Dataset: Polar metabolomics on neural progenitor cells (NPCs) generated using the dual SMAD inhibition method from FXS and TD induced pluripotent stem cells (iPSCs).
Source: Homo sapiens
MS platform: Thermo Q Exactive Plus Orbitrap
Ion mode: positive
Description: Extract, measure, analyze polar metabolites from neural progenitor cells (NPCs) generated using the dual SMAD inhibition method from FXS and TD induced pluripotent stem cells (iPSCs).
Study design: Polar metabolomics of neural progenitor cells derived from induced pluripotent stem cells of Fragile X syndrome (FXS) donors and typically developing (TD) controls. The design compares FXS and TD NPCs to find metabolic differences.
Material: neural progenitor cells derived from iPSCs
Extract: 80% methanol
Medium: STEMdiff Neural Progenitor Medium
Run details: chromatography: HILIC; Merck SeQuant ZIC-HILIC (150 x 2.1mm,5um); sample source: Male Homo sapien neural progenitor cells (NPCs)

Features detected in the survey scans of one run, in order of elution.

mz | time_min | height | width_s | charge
212.084 | 6.42 | 7.2e4 | 33 | -
175.119 | 6.42 | 6.4e4 | 36 | -
263.135 | 6.42 | 6.2e4 | 10 | -
175.131 | 6.42 | 5.2e4 | 20 | -
173.092 | 6.42 | 4.9e4 | 10 | -
252.159 | 6.42 | 4.7e4 | 17 | -
114.128 | 6.42 | 4.5e4 | 33 | -
533.443 | 6.42 | 3.6e4 | 11 | -
162.050 | 6.44 | 4.2e5 | 13 | -
319.114 | 6.44 | 3.8e5 | 20 | -
222.108 | 6.44 | 2.0e5 | 13 | -
364.171 | 6.44 | 1.9e5 | 19 | -
162.076 | 6.44 | 1.6e5 | 23 | -
202.043 | 6.44 | 1.6e5 | 14 | -
158.045 | 6.44 | 1.0e5 | 16 | -
183.161 | 6.44 | 6.6e4 | 29 | -
73.078 | 6.44 | 5.5e4 | 6 | -
257.124 | 6.46 | 1.0e5 | 17 | -
306.081 | 6.46 | 8.8e4 | 9 | -
112.112 | 6.46 | 8.7e4 | 47 | -
223.075 | 6.46 | 6.9e4 | 7 | -
105.070 | 6.46 | 5.6e4 | 24 | -
197.129 | 6.46 | 5.4e4 | 40 | -
708.511 | 6.46 | 4.9e4 | 17 | -
230.175 | 6.46 | 4.8e4 | 20 | -
379.136 | 6.46 | 4.8e4 | 7 | -
310.176 | 6.49 | 1.2e5 | 20 | -
284.099 | 6.49 | 1.1e5 | 10 | -
94.066 | 6.49 | 8.0e4 | 43 | -
135.067 | 6.49 | 5.6e4 | 29 | -
126.092 | 6.49 | 4.7e4 | 6 | -
209.069 | 6.49 | 4.4e4 | 14 | -
154.134 | 6.51 | 8.8e4 | 17 | -
308.091 | 6.51 | 8.2e4 | 39 | -
164.930 | 6.51 | 5.1e4 | 24 | -
322.910 | 6.51 | 3.8e4 | 11 | -
403.232 | 6.53 | 1.4e5 | 61 | -
148.097 | 6.53 | 1.1e5 | 51 | -
200.027 | 6.56 | 1.4e5 | 17 | -
144.138 | 6.56 | 1.2e5 | 46 | -
